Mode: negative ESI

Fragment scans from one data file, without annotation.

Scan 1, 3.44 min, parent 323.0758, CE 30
- mz:59.0116 ab:1.00
- mz:175.0376 ab:0.91
- mz:96.8616 ab:0.75

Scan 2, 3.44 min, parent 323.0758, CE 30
- mz:72.3647 ab:1.00
- mz:96.8572 ab:0.92
- mz:96.8639 ab:0.46

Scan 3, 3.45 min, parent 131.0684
- mz:131.0685 ab:1.00

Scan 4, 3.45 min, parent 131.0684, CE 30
- mz:85.0633 ab:1.00
- mz:96.8635 ab:0.38
- mz:96.8568 ab:0.34
- mz:131.0686 ab:0.29

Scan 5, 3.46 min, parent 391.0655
- mz:391.0656 ab:1.00

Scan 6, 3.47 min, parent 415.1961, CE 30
- mz:96.8621 ab:1.00
- mz:72.6234 ab:0.82

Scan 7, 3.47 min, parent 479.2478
- mz:415.1964 ab:1.00
- mz:416.1985 ab:0.17
- mz:477.1030 ab:0.07
- mz:479.2478 ab:0.04
- mz:243.1213 ab:0.03

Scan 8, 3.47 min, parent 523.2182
- mz:523.2186 ab:1.00
- mz:243.1213 ab:0.03
- mz:259.1171 ab:0.03

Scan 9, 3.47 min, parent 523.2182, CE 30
- mz:475.1938 ab:1.00
- mz:165.0526 ab:0.37
- mz:523.2159 ab:0.28

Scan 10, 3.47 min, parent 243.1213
- mz:243.1213 ab:1.00

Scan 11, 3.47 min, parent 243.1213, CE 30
- mz:96.8590 ab:1.00
- mz:201.1105 ab:0.94
- mz:72.2512 ab:0.77

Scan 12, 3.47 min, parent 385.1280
- mz:385.1283 ab:1.00

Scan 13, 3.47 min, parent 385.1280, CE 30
- mz:367.1163 ab:1.00
- mz:137.0216 ab:0.92
- mz:385.1255 ab:0.88
- mz:165.0164 ab:0.72
- mz:125.0217 ab:0.51
- mz:229.0848 ab:0.50
- mz:323.1279 ab:0.50
- mz:167.0322 ab:0.44
- mz:217.0835 ab:0.33

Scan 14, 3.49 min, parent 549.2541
- mz:549.2550 ab:1.00

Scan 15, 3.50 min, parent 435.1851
- mz:435.1851 ab:1.00
- mz:431.1894 ab:0.39
- mz:432.1932 ab:0.08

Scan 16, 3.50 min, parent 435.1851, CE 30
- mz:59.0115 ab:1.00
- mz:145.0261 ab:0.60
- mz:96.8631 ab:0.53
- mz:101.0216 ab:0.47
- mz:71.0114 ab:0.34

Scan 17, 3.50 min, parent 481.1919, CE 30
- mz:96.8606 ab:1.00
- mz:59.0116 ab:0.37

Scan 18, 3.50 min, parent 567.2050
- mz:567.2054 ab:1.00

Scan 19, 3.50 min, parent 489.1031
- mz:489.1033 ab:1.00
- mz:447.1288 ab:0.03
- mz:448.1331 ab:0.01

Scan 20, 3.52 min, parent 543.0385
- mz:543.0384 ab:1.00

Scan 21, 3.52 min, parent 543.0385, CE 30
- mz:300.9974 ab:1.00
- mz:319.0073 ab:0.95
- mz:96.8602 ab:0.74

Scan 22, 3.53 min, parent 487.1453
- mz:487.1454 ab:1.00

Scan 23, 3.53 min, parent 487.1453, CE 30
- mz:487.1440 ab:1.00
- mz:152.0084 ab:0.79

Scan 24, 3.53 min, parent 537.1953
- mz:487.1454 ab:1.00
- mz:488.1475 ab:0.16
- mz:537.1953 ab:0.12

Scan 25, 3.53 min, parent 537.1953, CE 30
- mz:96.8633 ab:1.00
- mz:72.6204 ab:0.98

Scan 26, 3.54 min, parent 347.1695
- mz:347.1698 ab:1.00

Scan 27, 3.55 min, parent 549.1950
- mz:549.1953 ab:1.00

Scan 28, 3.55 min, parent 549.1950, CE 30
- mz:96.8595 ab:1.00
- mz:72.2470 ab:0.48

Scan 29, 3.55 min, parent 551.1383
- mz:551.1377 ab:1.00

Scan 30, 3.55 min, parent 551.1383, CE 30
- mz:96.8595 ab:1.00
- mz:72.4875 ab:0.41
